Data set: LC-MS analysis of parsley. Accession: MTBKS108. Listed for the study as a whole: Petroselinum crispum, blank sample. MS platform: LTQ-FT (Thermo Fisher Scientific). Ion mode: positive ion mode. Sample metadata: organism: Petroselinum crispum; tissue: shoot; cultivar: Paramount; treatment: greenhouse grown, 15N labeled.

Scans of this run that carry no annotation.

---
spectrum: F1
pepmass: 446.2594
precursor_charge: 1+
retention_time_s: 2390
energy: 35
mz_values: [429.1070, 411.1470]
intensity_values: [100, 4]

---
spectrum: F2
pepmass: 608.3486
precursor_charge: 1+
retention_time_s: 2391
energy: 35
mz_values: [429.1719, 341.1318]
intensity_values: [100, 3]

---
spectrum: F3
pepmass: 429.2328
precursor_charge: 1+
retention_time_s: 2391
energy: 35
mz_values: [411.0551, 385.1883, 383.0293, 371.1642, 367.1451, 352.8621, 341.1123, 339.2408, 327.2465, 323.0500, 309.0016, 297.1360, 295.0961, 279.0730, 265.0659, 253.2657, 251.0965, 239.0556, 234.9902, 220.9864, 219.0940, 209.0431, 207.1381, 191.0051, 177.0390, 175.0390, 163.0905, 146.9743, 133.0706, 130.9400]
intensity_values: [100, 20, 42, 3, 18, 3, 30, 10, 16, 51, 9, 7, 14, 27, 11, 2, 9, 2, 70, 27, 5, 5, 20, 27, 35, 7, 4, 32, 50, 3]

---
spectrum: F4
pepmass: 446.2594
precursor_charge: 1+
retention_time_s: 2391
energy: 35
mz_values: [430.2163, 429.3168, 412.2114]
intensity_values: [100, 14, 4]

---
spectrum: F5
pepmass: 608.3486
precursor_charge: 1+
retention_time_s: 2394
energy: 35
mz_values: [429.1654, 341.2648]
intensity_values: [100, 3]

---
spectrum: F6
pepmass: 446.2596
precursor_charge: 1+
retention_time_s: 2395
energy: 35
mz_values: [430.2776, 429.6729, 412.0921]
intensity_values: [100, 48, 6]

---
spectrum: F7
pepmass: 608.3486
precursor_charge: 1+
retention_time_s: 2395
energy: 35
mz_values: [430.1550, 429.1517, 386.2789]
intensity_values: [100, 43, 2]

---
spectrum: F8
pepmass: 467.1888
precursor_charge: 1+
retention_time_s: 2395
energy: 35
mz_values: [449.2013, 410.3087, 409.1719]
intensity_values: [2, 3, 100]

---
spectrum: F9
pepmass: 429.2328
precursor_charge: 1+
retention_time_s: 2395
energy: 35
mz_values: [411.0472, 385.3058, 383.1208, 371.3043, 367.0535, 352.9743, 341.1609, 339.0276, 327.2257, 323.0336, 308.9692, 297.1371, 295.1054, 282.9942, 279.1489, 265.1691, 253.1420, 251.1102, 239.2861, 235.0649, 233.1452, 221.1026, 218.9673, 217.0259, 209.1992, 207.0488, 195.1930, 190.9789, 177.0523, 174.9379, 163.0973, 146.9951, 132.9632, 131.0541]
intensity_values: [100, 28, 58, 9, 17, 2, 30, 11, 15, 48, 15, 4, 13, 3, 38, 11, 4, 8, 2, 92, 3, 20, 2, 4, 5, 21, 4, 43, 46, 6, 5, 39, 56, 5]

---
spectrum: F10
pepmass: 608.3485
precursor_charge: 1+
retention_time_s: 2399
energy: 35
mz_values: [429.1520, 385.1677, 341.1208]
intensity_values: [100, 2, 2]

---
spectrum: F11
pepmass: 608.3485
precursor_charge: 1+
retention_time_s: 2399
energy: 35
mz_values: [430.1639, 429.1432, 221.0884]
intensity_values: [100, 45, 2]

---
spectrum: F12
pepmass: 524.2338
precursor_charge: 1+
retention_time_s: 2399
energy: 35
mz_values: [506.2708, 505.4000, 499.3858, 488.9329, 488.1556, 363.3262, 362.2377, 355.1349, 347.9963, 344.4047, 338.9731, 337.9841, 313.2460, 302.7260, 195.0902, 192.8864, 187.1402, 180.9766, 169.0543, 151.1252]
intensity_values: [17, 7, 3, 14, 5, 3, 16, 2, 5, 3, 18, 5, 2, 2, 8, 3, 3, 2, 2, 100]

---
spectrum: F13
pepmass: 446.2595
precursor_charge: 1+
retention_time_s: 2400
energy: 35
mz_values: [430.2742, 429.1716, 412.1574]
intensity_values: [100, 14, 4]

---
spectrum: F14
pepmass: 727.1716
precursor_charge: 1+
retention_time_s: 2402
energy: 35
mz_values: [709.3809, 708.5622, 683.2631, 641.0938, 595.2530, 589.2256, 565.0974, 547.3209, 479.0431, 461.1302, 441.3879, 359.1426, 317.1184, 285.2204]
intensity_values: [7, 7, 3, 4, 2, 2, 100, 5, 52, 9, 2, 4, 90, 2]

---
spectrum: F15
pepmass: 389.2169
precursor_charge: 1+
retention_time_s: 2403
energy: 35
mz_values: [379.8181, 372.1423, 371.2742, 362.3092, 356.8715, 345.1458, 342.9520, 341.1819, 331.1385, 329.1212, 327.7133, 320.9877, 300.9979, 299.2114, 290.9648, 289.1385, 285.1280, 283.3169, 281.0412, 272.8803, 269.1710, 267.1308, 245.1035, 241.1733, 227.8814, 227.1523, 209.1162, 193.0845, 181.1580, 169.1094, 167.1126, 153.1246, 113.1269]
intensity_values: [19, 23, 100, 5, 6, 11, 10, 4, 5, 15, 11, 21, 6, 5, 6, 4, 6, 7, 6, 15, 8, 9, 5, 10, 6, 61, 19, 11, 20, 6, 9, 6, 16]

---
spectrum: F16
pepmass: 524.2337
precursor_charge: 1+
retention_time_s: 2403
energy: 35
mz_values: [515.1054, 506.3570, 505.2028, 487.9862, 482.8857, 480.4463, 471.1267, 465.2717, 463.3406, 462.3757, 460.8177, 434.2156, 419.1451, 402.1879, 387.4156, 381.1596, 348.1510, 347.2346, 338.6946, 327.0347, 312.0020, 308.7244, 302.7932, 295.0151, 257.9069, 256.8466, 246.7194, 225.0114, 213.0997, 206.0120, 201.0645, 195.0756, 193.1712, 175.1929, 163.1006, 151.0370]
intensity_values: [3, 22, 4, 4, 2, 2, 4, 3, 4, 2, 2, 3, 4, 3, 2, 4, 6, 3, 22, 3, 2, 2, 2, 4, 3, 2, 2, 3, 4, 2, 3, 8, 2, 4, 4, 100]

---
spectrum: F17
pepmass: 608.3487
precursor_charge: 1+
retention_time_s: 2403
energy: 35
mz_values: [430.2914, 429.3154, 386.2158, 342.2184, 220.9911]
intensity_values: [100, 63, 3, 3, 2]

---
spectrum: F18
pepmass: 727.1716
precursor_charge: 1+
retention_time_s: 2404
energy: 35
mz_values: [711.6650, 710.1544, 709.2425, 701.3127, 700.2750, 692.0942, 684.3135, 683.2368, 663.2404, 655.4128, 642.2433, 641.1325, 639.1316, 636.9240, 623.9538, 606.0782, 596.2307, 566.1020, 565.1068, 547.5363, 546.2179, 503.1320, 498.4796, 480.2858, 479.4229, 446.1554, 426.0611, 414.3794, 394.9995, 359.9852, 358.9089, 326.1027, 318.1075, 317.2509, 301.9720, 275.1104]
intensity_values: [6, 35, 26, 9, 4, 10, 19, 23, 5, 9, 16, 3, 4, 13, 3, 4, 10, 100, 44, 5, 10, 4, 4, 63, 35, 4, 3, 4, 5, 9, 6, 4, 69, 94, 4, 4]

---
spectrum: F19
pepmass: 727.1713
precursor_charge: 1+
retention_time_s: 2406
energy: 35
mz_values: [709.2238, 708.4065, 683.3537, 654.2189, 565.1283, 547.1159, 479.0800, 461.1364, 359.0579, 317.1200, 301.9971]
intensity_values: [4, 6, 3, 2, 100, 3, 51, 2, 3, 81, 2]

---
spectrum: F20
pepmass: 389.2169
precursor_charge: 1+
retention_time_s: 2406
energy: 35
mz_values: [380.3602, 371.1451, 361.2383, 359.3908, 357.1822, 353.4117, 347.3863, 345.2076, 344.3833, 343.2408, 308.2967, 302.1962, 301.2296, 293.2451, 289.2209, 275.9573, 257.0149, 241.0761, 231.0419, 227.1192, 217.1723, 212.9291, 209.2360, 190.9109, 181.1767, 162.9993, 161.0356, 144.8434, 117.0717]
intensity_values: [27, 100, 12, 4, 41, 19, 12, 12, 3, 26, 38, 9, 5, 9, 7, 7, 9, 9, 27, 93, 6, 4, 10, 5, 6, 10, 4, 6, 7]

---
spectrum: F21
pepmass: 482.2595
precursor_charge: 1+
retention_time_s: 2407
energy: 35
mz_values: [465.0833, 464.3070, 451.7761, 447.0047, 446.1470, 438.8329, 431.8338, 428.9518, 403.2172, 382.2003, 360.1241, 359.0540, 357.3748, 350.0244, 342.2690, 340.8973, 332.8610, 325.2380, 318.9301, 316.2109, 312.8167, 311.9135, 302.7878, 301.1172, 295.0778, 293.1336, 285.1298, 266.9728, 249.2304, 232.9044, 222.9494, 198.9863, 187.1293, 171.0073, 161.0870]
intensity_values: [17, 49, 2, 3, 22, 5, 2, 2, 4, 100, 20, 5, 3, 4, 9, 3, 4, 3, 3, 3, 4, 5, 11, 7, 3, 3, 10, 3, 4, 2, 2, 3, 3, 3, 5]

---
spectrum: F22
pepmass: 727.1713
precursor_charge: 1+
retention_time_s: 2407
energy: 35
mz_values: [711.4668, 710.3177, 709.2515, 696.0996, 684.3354, 683.2540, 668.5450, 656.5023, 655.1331, 649.7339, 639.5273, 602.2776, 594.9856, 566.1097, 565.0618, 552.1450, 551.1187, 548.9971, 548.0474, 547.1328, 522.1718, 480.0778, 479.1915, 462.3152, 461.1927, 399.4468, 396.9589, 386.9503, 360.1295, 358.2104, 328.1025, 318.0997, 317.0880, 279.3246, 271.0340, 255.2548]
intensity_values: [2, 14, 8, 3, 10, 8, 3, 4, 3, 2, 3, 3, 6, 100, 31, 3, 2, 3, 8, 3, 6, 41, 15, 2, 5, 2, 3, 4, 6, 3, 4, 40, 53, 3, 3, 4]

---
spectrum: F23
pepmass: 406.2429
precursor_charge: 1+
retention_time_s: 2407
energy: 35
mz_values: [392.1330, 389.3609, 388.1423, 375.0326, 374.1489, 373.1547, 369.4073, 349.0989, 342.3520, 316.1752, 286.0322, 283.2592, 280.1451, 270.2670, 220.8844, 211.2687, 205.1035, 199.0676, 193.0782]
intensity_values: [21, 58, 100, 23, 45, 34, 15, 40, 6, 11, 16, 8, 20, 16, 9, 4, 14, 11, 6]

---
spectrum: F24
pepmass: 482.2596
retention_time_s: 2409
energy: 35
mz_values: [465.1541, 464.1347, 447.2099, 446.2343, 439.1272, 438.4208, 436.1361, 434.2845, 429.1369, 421.2213, 417.2097, 406.4095, 401.1685, 382.2273, 381.1332, 380.0969, 360.9391, 360.0654, 351.2106, 341.9503, 335.4034, 334.2043, 324.2744, 320.2299, 312.2704, 303.1676, 302.0599, 301.1184, 298.9162, 294.0425, 285.1865, 266.9875, 257.1674, 216.0897, 177.2116, 153.0541]
intensity_values: [14, 30, 5, 4, 4, 7, 9, 3, 6, 3, 2, 3, 3, 100, 5, 3, 3, 30, 2, 7, 5, 7, 4, 12, 3, 3, 6, 5, 6, 4, 8, 4, 3, 2, 6, 3]

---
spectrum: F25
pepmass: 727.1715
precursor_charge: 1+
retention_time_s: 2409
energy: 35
mz_values: [709.1973, 708.1102, 683.3743, 565.0586, 547.2958, 479.0617, 461.0397, 359.0671, 317.1651, 302.0430]
intensity_values: [4, 3, 2, 100, 2, 50, 4, 3, 93, 2]

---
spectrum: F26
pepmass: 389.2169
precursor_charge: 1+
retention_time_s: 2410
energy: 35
mz_values: [374.0219, 372.3701, 371.0983, 361.4443, 353.2560, 347.2631, 343.0121, 342.1186, 341.1449, 331.3390, 329.3558, 304.3660, 301.9150, 301.0865, 299.0739, 291.2856, 289.0981, 287.3007, 284.9862, 266.7131, 258.9217, 255.1790, 233.2703, 227.0821, 219.1013, 204.2169, 201.1848, 199.1059, 191.2316, 178.8392, 170.9541, 163.1507, 155.1895, 150.0172, 127.0924, 120.8829]
intensity_values: [5, 7, 100, 27, 5, 3, 3, 5, 3, 4, 4, 4, 7, 7, 11, 9, 9, 10, 6, 4, 6, 4, 5, 13, 4, 5, 3, 7, 7, 3, 3, 10, 5, 9, 2, 3]

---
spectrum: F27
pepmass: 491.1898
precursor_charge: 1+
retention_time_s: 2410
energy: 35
mz_values: [473.1405, 469.2899, 459.2479, 455.1930, 447.2048, 445.1419, 442.9775, 437.2602, 425.0218, 399.0843, 393.3803, 342.0928, 341.0518, 331.0991, 329.2257, 325.2343, 323.1843, 319.2314, 311.1821, 301.1564, 297.0898, 294.9937, 291.0980, 279.2882, 277.0616, 257.0881, 228.9664, 216.9554, 213.1276, 201.1077, 189.0908, 187.0595, 177.0389, 175.1571, 163.0510, 161.0419]
intensity_values: [100, 6, 17, 50, 12, 9, 15, 8, 14, 8, 8, 6, 52, 10, 25, 9, 79, 10, 79, 13, 7, 7, 6, 5, 10, 6, 7, 20, 5, 5, 5, 22, 5, 19, 66, 68]

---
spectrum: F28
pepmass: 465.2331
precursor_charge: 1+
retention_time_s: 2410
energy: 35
mz_values: [458.3498, 456.3244, 448.3870, 447.2309, 441.5090, 429.2587, 427.3846, 420.9575, 411.3322, 405.1513, 377.2585, 374.9680, 369.0837, 365.3929, 359.3506, 343.1913, 335.1996, 333.2263, 325.2158, 319.1289, 303.0934, 301.2777, 297.1380, 294.9019, 285.2701, 272.9973, 249.1609, 246.9712, 241.0914, 224.1949, 199.1097, 195.0275, 179.1019, 153.0716, 149.1220, 140.9386]
intensity_values: [3, 4, 2, 100, 6, 11, 9, 5, 8, 3, 4, 2, 4, 3, 4, 5, 2, 10, 9, 4, 38, 3, 5, 3, 5, 5, 4, 4, 2, 3, 3, 14, 4, 6, 3, 8]

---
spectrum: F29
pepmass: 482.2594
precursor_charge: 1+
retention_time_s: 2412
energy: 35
mz_values: [473.0540, 467.7933, 465.1843, 464.2646, 460.5312, 450.3257, 447.2000, 446.4275, 445.4789, 438.1151, 435.3354, 433.0582, 414.9038, 395.8796, 382.2149, 381.2178, 359.1264, 357.2125, 352.0027, 336.3567, 335.1533, 320.2628, 318.0816, 317.2335, 316.0775, 314.9691, 309.0197, 302.2998, 294.9397, 286.2293, 275.0357, 266.8184, 255.8218, 216.1109, 151.9706, 149.8329]
intensity_values: [21, 8, 34, 100, 7, 5, 8, 28, 15, 8, 6, 6, 7, 17, 97, 6, 11, 7, 11, 12, 31, 11, 7, 6, 13, 17, 7, 12, 13, 6, 12, 7, 6, 6, 7, 5]

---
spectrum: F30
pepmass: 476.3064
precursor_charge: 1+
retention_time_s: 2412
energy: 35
mz_values: [459.1859]
intensity_values: [100]

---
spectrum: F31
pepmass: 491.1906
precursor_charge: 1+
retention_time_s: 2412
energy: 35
mz_values: [473.0946, 460.3044, 459.2042, 455.3112, 447.3252, 443.1230, 441.1287, 438.7602, 437.1115, 431.2741, 429.4404, 425.1483, 395.0762, 367.3300, 361.0850, 359.2499, 343.2307, 340.9837, 337.2452, 329.1697, 324.7684, 323.1926, 315.1851, 311.2329, 278.8938, 277.2278, 267.1104, 265.1407, 231.1175, 229.1660, 217.0853, 189.1942, 187.0242, 175.1644, 163.0347, 161.0288]
intensity_values: [100, 13, 28, 44, 21, 6, 6, 6, 12, 11, 6, 19, 6, 10, 12, 7, 7, 44, 6, 15, 6, 51, 7, 51, 9, 10, 6, 6, 9, 7, 22, 8, 24, 13, 76, 45]

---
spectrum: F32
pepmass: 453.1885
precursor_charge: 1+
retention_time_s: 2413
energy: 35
mz_values: [409.2981, 307.1446, 289.0938, 271.1798, 253.1326, 145.0747]
intensity_values: [6, 5, 100, 30, 3, 11]

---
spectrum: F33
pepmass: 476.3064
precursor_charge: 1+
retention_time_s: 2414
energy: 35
mz_values: [459.1721]
intensity_values: [100]

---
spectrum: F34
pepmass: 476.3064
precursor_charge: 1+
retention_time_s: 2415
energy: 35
mz_values: [460.2173, 459.3416]
intensity_values: [100, 14]

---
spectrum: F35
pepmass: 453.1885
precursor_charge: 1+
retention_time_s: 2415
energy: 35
mz_values: [409.2643, 391.2576, 307.2210, 289.1855, 271.1665, 252.9399, 145.0355]
intensity_values: [7, 3, 6, 100, 34, 3, 11]

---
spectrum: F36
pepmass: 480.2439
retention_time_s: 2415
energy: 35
mz_values: [470.7765, 464.8176, 463.3643, 462.3910, 457.9526, 437.3195, 436.2862, 435.4789, 434.3600, 426.3124, 421.7325, 419.6735, 416.4919, 415.4815, 414.3863, 390.1005, 367.1390, 366.3876, 349.2875, 346.6832, 330.0396, 325.3408, 319.3862, 318.2822, 314.3000, 310.2344, 305.2565, 300.0696, 294.8949, 270.9605, 261.1882, 258.9271, 256.8401, 197.1355, 186.8871, 169.0001]
intensity_values: [15, 8, 68, 100, 5, 61, 8, 4, 5, 5, 6, 10, 8, 12, 12, 6, 12, 9, 7, 7, 6, 5, 9, 25, 8, 6, 5, 6, 32, 8, 6, 12, 5, 17, 5, 4]

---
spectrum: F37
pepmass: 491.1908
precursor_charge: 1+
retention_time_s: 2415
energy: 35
mz_values: [473.1440, 460.2230, 459.1297, 455.2804, 447.2620, 443.0630, 437.2480, 433.2945, 425.3130, 393.2361, 383.1967, 375.3254, 361.2450, 357.3633, 353.2221, 341.0493, 339.3774, 337.2773, 331.1889, 329.1894, 325.1748, 323.2438, 321.0842, 319.1457, 311.1036, 301.1298, 295.0103, 293.0801, 283.2286, 264.9958, 231.1473, 216.9699, 187.0601, 175.1204, 163.0673, 161.0828]
intensity_values: [100, 28, 67, 44, 11, 7, 4, 4, 12, 5, 6, 6, 4, 8, 9, 33, 4, 7, 9, 33, 10, 41, 4, 5, 59, 6, 7, 4, 4, 6, 4, 27, 7, 5, 46, 31]

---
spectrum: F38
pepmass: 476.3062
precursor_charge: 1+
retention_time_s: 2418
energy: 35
mz_values: [459.1528]
intensity_values: [100]

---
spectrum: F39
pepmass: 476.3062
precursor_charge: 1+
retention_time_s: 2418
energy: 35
mz_values: [460.2261, 459.4417]
intensity_values: [100, 14]

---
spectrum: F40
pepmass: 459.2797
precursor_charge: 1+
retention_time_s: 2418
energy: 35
mz_values: [441.1025, 431.1853, 415.2499, 401.3701, 397.1116, 380.9939, 371.3178, 353.0828, 327.1989, 316.9618, 311.2278, 309.1565, 283.1887, 267.1765, 265.0086, 239.1830, 223.0480, 221.0183, 219.0237, 204.9187, 194.8821, 177.0138, 174.9889, 161.0169, 132.9720]
intensity_values: [22, 4, 80, 2, 10, 3, 63, 30, 19, 3, 3, 35, 16, 5, 43, 12, 5, 39, 3, 2, 2, 100, 12, 3, 66]
